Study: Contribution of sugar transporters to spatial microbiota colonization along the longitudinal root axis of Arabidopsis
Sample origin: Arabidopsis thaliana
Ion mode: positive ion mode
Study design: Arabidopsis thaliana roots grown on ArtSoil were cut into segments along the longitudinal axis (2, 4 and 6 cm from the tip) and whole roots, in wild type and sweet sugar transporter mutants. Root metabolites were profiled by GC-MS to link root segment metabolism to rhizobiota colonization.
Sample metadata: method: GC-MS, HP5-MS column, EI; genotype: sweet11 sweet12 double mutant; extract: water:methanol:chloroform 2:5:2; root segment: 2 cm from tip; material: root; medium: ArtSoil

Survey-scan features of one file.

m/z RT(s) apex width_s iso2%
407.1 1026 2.1e3 2 -
301.0 1026 2.1e3 2 -
370.1 1026 2.0e3 2 14
373.0 1026 1.8e3 2 -
433.2 1026 1.4e3 2 -
387.1 1026 1.4e3 2 -
369.1 1026 3.0e3 2 -
587.3 1026 2.7e3 2 -
394.1 1026 1.6e3 2 -
156.0 1027 4.0e3 2 -
325.0 1027 2.5e3 2 -
242.0 1027 4.6e3 3 -
128.0 1027 3.1e3 2 -
183.1 1027 2.5e3 2 -
100.0 1027 1.5e3 2 -
103.0 1032 4.8e3 2 -
172.0 1032 1.8e3 2 -
333.1 1032 9.7e3 2 16
394.2 1032 1.4e3 2 -
134.0 1037 2.0e3 3 -
119.0 1037 1.7e3 3 -
178.9 1037 1.6e3 2 -
133.0 1037 9.0e3 2 -
145.1 1037 6.6e3 2 -
248.9 1037 4.5e3 2 -
87.0 1037 3.2e3 2 -
477.0 1037 2.9e3 2 17
192.0 1037 2.6e3 2 -
353.1 1037 2.3e3 1 -
219.0 1037 2.1e3 2 -
132.0 1037 2.0e3 2 -
235.0 1037 2.0e3 2 -
163.0 1037 1.8e3 2 -
345.0 1037 1.5e3 2 -
265.0 1038 1.2e4 2 -
205.0 1038 1.0e4 2 -
399.0 1038 9.6e3 2 -
489.1 1038 9.5e3 2 -
191.0 1038 9.3e3 2 -
339.0 1038 9.1e3 2 -
279.1 1038 9.0e3 2 -
131.0 1038 8.9e3 2 -
403.0 1038 8.3e3 2 15
475.0 1038 7.8e3 2 -
461.0 1038 7.7e3 2 -
459.0 1038 6.6e3 2 -
505.1 1038 6.0e3 2 18
193.0 1038 5.0e3 2 16
413.0 1038 4.8e3 2 -
384.9 1038 4.3e3 2 -
400.0 1038 4.3e3 2 -
117.0 1038 4.2e3 2 -
250.9 1038 4.1e3 2 -
491.1 1038 3.4e3 1 19
206.0 1038 3.4e3 2 -
323.0 1038 3.3e3 2 -
280.1 1038 3.1e3 2 -
473.0 1038 2.9e3 2 -
462.9 1038 2.5e3 2 12
414.0 1038 2.4e3 2 -
519.0 1038 2.1e3 2 -
285.0 1038 1.9e3 2 -
176.9 1038 1.9e3 2 -
386.9 1038 1.8e3 2 29
310.9 1038 1.7e3 1 -
263.0 1038 1.7e3 2 -
474.0 1038 1.7e3 2 -
593.0 1038 1.6e3 1 -
397.0 1038 1.4e3 1 -
520.0 1038 1.4e3 1 -
535.0 1038 6.7e3 2 -
536.0 1038 4.1e3 1 -
577.2 1038 3.3e3 2 -
533.0 1038 2.5e3 2 -
537.0 1038 2.4e3 2 28
382.9 1038 2.1e3 2 -
563.1 1038 2.0e3 2 -
161.0 1038 1.5e3 2 -
444.9 1038 1.4e3 1 25
487.1 1038 1.4e3 1 -
189.0 1038 1.7e3 2 -
155.9 1038 1.4e3 2 -
70.0 1039 2.1e3 2 -
152.1 1039 1.9e3 2 -
218.1 1043 4.3e3 2 -
101.0 1043 1.4e3 2 -
117.0 1044 9.2e3 2 -
116.0 1044 3.8e3 2 -
161.0 1044 2.3e3 2 -
103.0 1044 2.5e3 2 -
290.1 1057 2.8e3 3 22
319.1 1057 1.5e3 3 -
165.0 1057 2.3e3 2 -
131.1 1059 7.7e3 2 -
295.1 1062 7.1e3 2 -
369.1 1062 4.2e3 2 -
296.1 1062 2.8e3 2 -
355.0 1062 2.3e3 2 29
341.0 1062 1.7e3 2 -
371.0 1062 1.4e3 2 -
282.0 1062 2.3e3 2 -
370.1 1062 1.8e3 2 -
204.0 1068 2.2e3 2 -
218.0 1069 1.5e3 2 -
315.1 1070 7.2e3 2 16
299.0 1070 5.8e3 2 17
217.1 1070 5.2e3 2 -
129.0 1070 1.8e3 3 -
387.1 1070 2.8e3 2 -
357.0 1070 1.8e3 2 25
116.0 1075 1.7e3 2 -
161.0 1075 2.3e3 2 -
204.0 1075 2.1e3 2 -
331.0 1075 2.0e3 2 26
314.0 1075 1.8e3 2 -
89.0 1075 1.6e3 2 -
210.9 1075 1.5e3 2 -
217.1 1075 6.1e3 2 -
247.1 1075 5.7e3 2 19
357.1 1075 5.4e3 2 18
315.1 1075 5.4e3 2 18
160.1 1075 5.3e3 2 -
129.0 1075 4.4e3 2 -
74.1 1075 2.9e3 2 -
157.0 1075 2.8e3 2 -
471.1 1075 2.2e3 2 -
101.0 1075 2.0e3 2 -
130.0 1075 1.5e3 2 -
205.0 1075 1.4e3 3 -
189.0 1075 1.4e3 2 -
218.0 1075 1.7e3 2 -
193.0 1075 1.5e3 2 -
267.1 1081 2.0e3 2 -
116.0 1081 1.5e3 3 -
285.3 1081 3.2e3 2 -
97.0 1081 1.6e3 4 -
387.1 1083 3.5e3 2 20
315.0 1083 1.6e3 2 -
357.1 1083 1.6e3 2 -
299.0 1083 3.4e3 2 21
129.0 1087 4.1e3 2 -
112.0 1087 1.4e3 2 -
204.0 1091 2.6e3 2 -
217.1 1091 3.4e3 2 -
342.2 1091 1.5e3 2 -
239.1 1092 2.2e3 2 -
145.1 1094 7.9e3 2 -
193.0 1094 5.5e3 2 16
87.1 1094 4.2e3 2 -
96.0 1094 3.7e3 4 -
176.9 1094 2.0e3 3 -
205.0 1094 1.3e4 2 -
279.1 1094 1.1e4 2 -
133.0 1094 1.0e4 2 -
131.0 1094 9.5e3 2 -
339.0 1094 9.2e3 2 -
461.0 1094 9.0e3 1 -
475.0 1094 8.6e3 2 -
489.1 1094 7.7e3 1 -
325.9 1094 6.5e3 2 -
413.0 1094 5.8e3 1 -
250.9 1094 4.5e3 2 -
384.9 1094 4.3e3 2 -
249.0 1094 3.9e3 2 -
487.1 1094 3.6e3 1 -
473.0 1094 3.6e3 1 -
477.0 1094 3.5e3 1 15
322.9 1094 3.3e3 2 -
533.0 1094 3.1e3 2 -
463.0 1094 3.0e3 2 21
491.0 1094 2.8e3 2 15
285.0 1094 2.8e3 2 -
103.0 1094 2.7e3 3 -
235.0 1094 2.7e3 2 -
219.0 1094 2.7e3 2 -
563.1 1094 2.6e3 2 -
383.0 1094 2.4e3 2 -
134.0 1094 2.3e3 2 -
387.0 1094 2.0e3 2 -
163.0 1094 1.9e3 2 -
132.0 1094 1.8e3 2 -
118.9 1094 1.8e3 3 -
161.0 1094 1.8e3 2 -
225.0 1094 1.7e3 2 -
443.1 1094 1.6e3 1 -
310.9 1094 1.5e3 2 -
399.0 1095 1.1e4 2 -
459.0 1095 6.7e3 2 -
535.0 1095 5.1e3 2 -
400.0 1095 4.9e3 2 -
117.0 1095 4.8e3 2 -
476.0 1095 4.5e3 1 -
490.1 1095 4.3e3 1 -
206.1 1095 4.1e3 2 -
353.0 1095 3.3e3 2 -
537.0 1095 2.4e3 1 17
488.1 1095 2.0e3 1 -
189.0 1095 2.0e3 2 -
577.1 1095 1.7e3 2 -
549.1 1095 1.7e3 2 -
